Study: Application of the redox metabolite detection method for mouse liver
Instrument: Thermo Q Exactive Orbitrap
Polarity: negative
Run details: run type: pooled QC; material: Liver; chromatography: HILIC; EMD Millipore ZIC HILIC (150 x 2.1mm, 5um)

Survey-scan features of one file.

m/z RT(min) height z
365.234 2.44 2.9e4 -
344.036 2.44 2.8e4 -
277.217 2.44 2.3e4 -
196.867 2.44 1.8e4 -
295.138 2.44 1.8e4 -
229.156 2.44 1.7e4 -
153.992 2.44 1.7e4 -
140.035 2.44 1.7e4 -
138.056 2.44 1.6e4 -
247.170 2.44 1.6e4 -
236.092 2.46 4.1e4 -
399.086 2.46 3.3e4 -
135.057 2.46 7.6e4 -
202.109 2.46 7.3e4 -
180.034 2.46 4.0e4 -
125.900 2.46 3.7e4 -
238.128 2.46 3.7e4 -
170.082 2.46 3.5e4 -
157.051 2.46 3.2e4 -
412.117 2.46 1.9e4 -
240.051 2.46 1.8e4 -
482.349 2.46 1.8e4 -
166.015 2.46 1.7e4 -
431.030 2.46 1.6e4 -
307.195 2.46 1.6e4 -
191.129 2.46 1.6e4 -
144.976 2.49 2.4e4 -
114.020 2.49 2.3e4 -
173.958 2.49 2.1e4 -
188.093 2.49 1.8e4 -
123.045 2.49 1.8e4 -
227.165 2.49 1.7e4 -
465.305 2.51 2.0e4 -
135.030 2.51 1.4e5 -
156.943 2.51 5.3e4 -
108.022 2.51 2.4e4 -
130.095 2.51 1.8e4 -
197.082 2.51 1.6e4 -
116.035 2.51 1.6e4 -
141.019 2.54 2.1e4 -
153.056 2.54 2.0e4 -
186.115 2.54 1.8e4 -
121.066 2.54 1.7e4 -
112.999 2.54 1.7e4 -
125.900 2.56 3.4e4 -
128.997 2.56 2.6e4 -
125.024 2.56 2.5e4 -
130.087 2.56 2.4e4 -
183.139 2.56 2.4e4 -
126.020 2.56 2.0e4 -
113.097 2.56 2.0e4 -
196.867 2.56 1.8e4 -
139.040 2.56 1.7e4 -
259.955 2.56 1.6e4 -
171.012 2.59 7.2e4 -
147.020 2.59 6.9e4 -
125.097 2.59 2.8e4 -
277.129 2.59 2.5e4 -
94.983 2.59 2.1e4 -
221.082 2.59 1.8e4 -
295.207 2.59 1.7e4 -
145.077 2.59 1.7e4 -
222.026 2.62 2.8e4 -
116.072 2.62 2.0e4 -
96.960 2.62 1.9e4 -
144.976 2.64 2.3e4 -
180.988 2.67 7.9e4 1
185.009 2.67 6.9e4 -
131.071 2.67 5.2e4 -
97.029 2.67 1.9e4 -
291.160 2.67 1.8e4 -
792.545 2.67 1.6e4 -
241.181 2.67 1.6e4 -
149.001 2.69 6.4e4 -
179.056 2.69 2.8e4 -
162.982 2.69 2.2e4 -
96.970 2.69 2.2e4 -
92.025 2.69 2.2e4 -
123.009 2.69 2.2e4 -
239.129 2.69 1.8e4 -
236.124 2.69 1.8e4 -
140.978 2.72 8.5e4 -
93.019 2.72 3.2e4 -
848.603 2.72 2.2e4 -
206.163 2.72 2.1e4 -
191.129 2.72 2.0e4 -
142.051 2.72 1.8e4 -
166.051 2.72 1.7e4 -
166.957 2.72 1.6e4 -
158.082 2.74 6.7e4 -
151.077 2.74 3.1e4 -
180.034 2.74 2.8e4 -
143.035 2.74 2.7e4 -
162.093 2.74 2.6e4 -
160.062 2.74 2.6e4 -
238.046 2.74 1.9e4 -
247.170 2.74 1.8e4 -
377.237 2.74 1.7e4 -
175.025 2.74 1.6e4 -
296.617 2.76 2.0e4 -
93.019 2.77 3.4e4 -
183.139 2.77 2.5e4 -
140.035 2.77 2.1e4 -
234.150 2.77 2.0e4 -
192.067 2.77 1.6e4 -
305.249 2.77 1.6e4 -
170.001 2.79 6.6e4 -
236.048 2.79 4.2e4 -
125.900 2.79 3.3e4 -
221.182 2.79 3.2e4 -
294.135 2.79 3.0e4 -
171.988 2.79 2.5e4 -
267.144 2.79 2.3e4 -
213.015 2.79 2.2e4 -
482.349 2.79 1.7e4 -
163.004 2.79 1.6e4 -
160.950 2.79 1.6e4 -
400.099 2.79 1.6e4 -
236.078 2.79 1.6e4 -
430.109 2.82 2.2e4 -
236.096 2.82 2.1e4 -
94.030 2.82 1.6e4 -
197.082 2.82 1.6e4 -
194.940 2.82 1.6e4 -
83.014 2.84 2.9e4 -
126.092 2.84 2.6e4 -
221.118 2.84 2.4e4 -
166.015 2.84 2.1e4 -
188.986 2.87 8.1e4 -
162.960 2.87 7.4e4 -
194.011 2.87 4.0e4 -
310.878 2.87 3.2e4 -
295.264 2.87 1.8e4 -
400.869 2.87 1.6e4 -
170.995 2.89 3.2e4 -
163.040 2.89 2.5e4 -
429.116 2.89 1.9e4 -
139.040 2.89 1.8e4 -
96.960 2.89 1.6e4 -
154.948 2.92 5.0e4 -
144.030 2.92 2.7e4 -
277.218 2.92 1.7e4 -
228.010 2.92 1.7e4 -
173.958 2.92 1.6e4 -
428.112 2.94 7.7e4 -
96.009 2.94 2.7e4 -
250.153 2.94 2.1e4 -
122.995 2.94 1.8e4 -
297.917 2.94 1.6e4 -
178.051 2.97 3.7e4 -
159.066 2.97 3.5e4 -
128.997 2.97 2.5e4 -
280.903 2.97 2.4e4 -
125.024 2.97 2.2e4 -
868.574 2.97 2.2e4 -
197.958 2.97 2.1e4 -
297.098 2.97 2.1e4 -
149.010 2.97 1.8e4 -
398.102 2.99 4.5e4 -
188.093 2.99 3.5e4 -
122.003 2.99 3.3e4 -
260.929 2.99 2.8e4 -
125.900 2.99 2.6e4 -
213.150 2.99 2.5e4 -
223.077 2.99 2.3e4 -
350.871 2.99 2.0e4 -
127.897 2.99 1.9e4 -
206.163 2.99 1.6e4 -
90.028 2.99 1.6e4 -
114.936 3.02 9.8e4 -
206.950 3.02 7.5e4 -
190.055 3.02 4.2e4 -
156.067 3.02 2.9e4 -
136.994 3.02 2.4e4 -
194.869 3.02 2.3e4 -
118.993 3.02 2.1e4 -
113.097 3.02 1.7e4 -
130.095 3.02 1.7e4 -
247.170 3.02 1.6e4 -
321.211 3.04 3.0e4 -
132.930 3.04 2.3e4 -
94.978 3.04 2.2e4 -
167.108 3.04 2.0e4 -
112.999 3.04 2.0e4 -
196.867 3.04 2.0e4 -
242.176 3.04 1.9e4 -
77.970 3.04 1.9e4 -
140.035 3.04 1.8e4 -
149.998 3.07 7.8e4 -
490.411 3.07 2.5e4 -
166.041 3.07 2.4e4 -
109.041 3.07 2.3e4 -
100.040 3.07 2.3e4 -
162.983 3.07 2.2e4 -
130.993 3.07 1.8e4 -
212.835 3.07 1.8e4 -
175.025 3.07 1.7e4 -
147.020 3.09 7.7e4 -
125.900 3.09 4.0e4 -
222.915 3.09 3.6e4 -
223.985 3.09 2.5e4 -
97.030 3.09 2.4e4 -
460.905 3.09 1.7e4 -
258.921 3.11 5.7e4 -
150.990 3.12 5.2e4 -
220.936 3.12 4.6e4 -
93.001 3.12 2.8e4 -
138.942 3.12 2.6e4 -
201.077 3.12 1.6e4 -
458.910 3.14 9.3e4 1
320.896 3.14 4.5e4 1
381.374 3.14 2.1e4 -
297.280 3.14 2.0e4 -
92.026 3.14 2.0e4 -
80.012 3.14 2.0e4 -
72.970 3.14 1.8e4 -
174.041 3.14 1.8e4 -
269.079 3.14 1.8e4 -
130.051 3.14 1.7e4 -
282.911 3.14 1.6e4 -
244.906 3.17 4.8e4 -
184.968 3.17 3.9e4 -
185.009 3.17 3.0e4 -
844.575 3.17 2.5e4 -
312.914 3.17 2.4e4 -
167.072 3.17 2.1e4 -
194.940 3.17 2.0e4 -
119.050 3.17 1.9e4 -
236.079 3.17 1.7e4 -
169.135 3.17 1.6e4 -
117.056 3.19 1.0e5 -
365.975 3.19 5.6e4 -
307.960 3.19 2.6e4 -
213.143 3.19 2.5e4 -
215.092 3.19 2.2e4 -
206.047 3.19 1.8e4 -
416.094 3.21 4.5e4 -
122.968 3.22 8.6e4 -
204.913 3.22 8.1e4 -
215.020 3.22 4.0e4 -
94.993 3.22 3.4e4 -
334.896 3.22 2.9e4 -
170.082 3.22 2.3e4 -
410.960 3.24 1.0e5 1
188.939 3.24 1.1e5 -
187.025 3.24 9.4e4 -
319.970 3.24 3.0e4 -
134.865 3.24 2.7e4 -
108.022 3.24 1.8e4 -
192.103 3.27 2.7e4 -
232.925 3.27 2.2e4 -
191.129 3.27 2.1e4 -
128.997 3.27 2.0e4 -
431.031 3.27 1.7e4 -
284.957 3.27 1.6e4 -
396.948 3.29 3.5e4 -
163.040 3.29 3.4e4 -
221.118 3.29 2.8e4 -
236.174 3.29 2.1e4 -
197.958 3.29 1.9e4 -
404.193 3.29 1.8e4 -
206.163 3.29 1.8e4 -
72.970 3.29 1.7e4 -
228.932 3.32 1.3e5 -
103.999 3.32 4.3e4 -
194.906 3.32 3.3e4 -
294.904 3.32 3.3e4 -
415.100 3.32 3.2e4 -
105.056 3.32 3.1e4 -
360.889 3.32 3.0e4 -
227.129 3.32 2.2e4 -
96.960 3.32 2.0e4 -
167.058 3.32 1.9e4 -
153.056 3.32 1.8e4 -
163.004 3.32 1.7e4 -
191.020 3.32 1.7e4 -
172.958 3.34 1.4e5 -
298.914 3.34 3.9e4 -
162.093 3.34 2.5e4 -
125.900 3.34 2.5e4 -
145.070 3.34 1.9e4 -
152.044 3.34 1.7e4 -
224.978 3.34 1.7e4 -
448.920 3.37 1.1e5 -
124.992 3.37 2.7e4 -
114.968 3.37 2.0e4 -
234.150 3.37 1.8e4 -
130.051 3.37 1.8e4 -
185.960 3.37 1.6e4 -
375.940 3.39 2.1e4 -
153.992 3.39 6.7e4 -
248.079 3.39 5.1e4 -
125.025 3.39 2.3e4 -
280.207 3.39 2.0e4 -
251.202 3.39 1.8e4 -
339.327 3.39 1.8e4 -
404.930 3.39 1.7e4 -
140.036 3.39 1.7e4 -
186.957 3.42 9.3e4 -
446.972 3.42 7.1e4 1
139.077 3.42 4.6e4 -
488.912 3.42 4.5e4 -
142.963 3.42 3.5e4 -
276.932 3.42 2.9e4 -
230.947 3.42 2.9e4 -
112.999 3.42 2.3e4 -
254.698 3.42 2.2e4 -
554.885 3.42 2.1e4 -
221.155 3.42 1.9e4 -
261.958 3.42 1.6e4 -
292.192 3.42 1.6e4 -
198.954 3.44 6.3e4 -
184.070 3.44 3.6e4 -
82.996 3.44 3.2e4 -
291.957 3.44 2.9e4 -
338.958 3.46 1.2e5 1
382.948 3.46 4.4e4 -
562.907 3.46 1.7e4 -
156.959 3.47 6.0e4 -
161.989 3.47 4.9e4 -
136.004 3.47 4.3e4 -
268.047 3.47 3.5e4 -
335.136 3.47 1.9e4 -
195.004 3.47 1.8e4 -
251.096 3.47 1.7e4 -
259.955 3.47 1.6e4 -
249.171 3.50 3.2e4 -
294.961 3.50 3.0e4 -
136.994 3.50 2.9e4 -
225.150 3.50 2.8e4 -
144.976 3.50 2.8e4 -
119.050 3.50 2.6e4 -
114.020 3.50 2.0e4 -
247.171 3.50 1.9e4 -
490.876 3.50 1.6e4 -
522.912 3.51 6.1e4 -
185.965 3.52 8.7e4 -
822.914 3.52 8.3e4 -
430.929 3.52 3.6e4 -
258.004 3.52 3.2e4 -
157.051 3.52 3.1e4 -
93.019 3.52 3.0e4 -
395.173 3.52 2.9e4 -
163.040 3.52 2.5e4 -
576.918 3.52 2.4e4 -
235.134 3.52 2.1e4 -
258.000 3.54 8.3e4 -
150.002 3.54 6.9e4 -
395.015 3.54 4.8e4 -
293.968 3.54 4.0e4 -
472.942 3.54 4.0e4 -
262.153 3.54 2.5e4 -
250.153 3.54 1.9e4 -
344.970 3.57 3.6e4 -
472.913 3.57 3.1e4 -
394.916 3.59 8.9e4 -
214.987 3.62 9.1e4 -
307.003 3.62 6.5e4 -
134.007 3.62 5.0e4 -
693.129 3.62 4.6e4 -
309.280 3.62 3.8e4 -
306.967 3.64 1.3e5 -
229.016 3.64 9.1e4 -
283.256 3.64 4.7e4 -
707.145 3.67 1.4e5 -
394.754 3.67 8.9e4 -
689.156 3.69 1.0e5 -
200.013 3.69 1.3e5 -
212.018 3.69 9.4e4 -
395.023 3.69 7.5e4 -
345.001 3.74 1.2e5 -
494.891 3.74 1.2e5 -
228.008 3.74 1.1e5 -
80.965 3.77 1.2e5 -
492.933 3.77 8.4e4 -
261.150 3.79 1.4e5 -
834.905 3.79 1.4e5 -
241.974 3.79 1.4e5 -
78.906 3.79 1.3e5 -
310.977 3.79 1.1e5 -
179.989 3.79 1.0e5 -
212.018 3.82 1.4e5 -
129.056 3.82 1.3e5 -
662.125 3.82 1.2e5 -
249.149 3.82 1.2e5 -
432.921 3.82 8.8e4 -
261.519 3.83 1.2e5 -
261.511 3.83 8.3e4 -
94.996 3.84 1.2e5 -
395.176 3.86 1.0e5 -
170.991 3.86 1.3e5 -
273.968 3.89 1.4e5 -
312.172 3.89 1.1e5 -
242.221 3.89 9.7e4 -
689.156 3.91 1.0e5 -
200.013 3.94 1.0e5 -
99.009 3.94 7.7e4 -
693.129 3.96 2.8e4 -
394.757 3.96 1.1e5 -
257.935 3.96 9.8e4 -
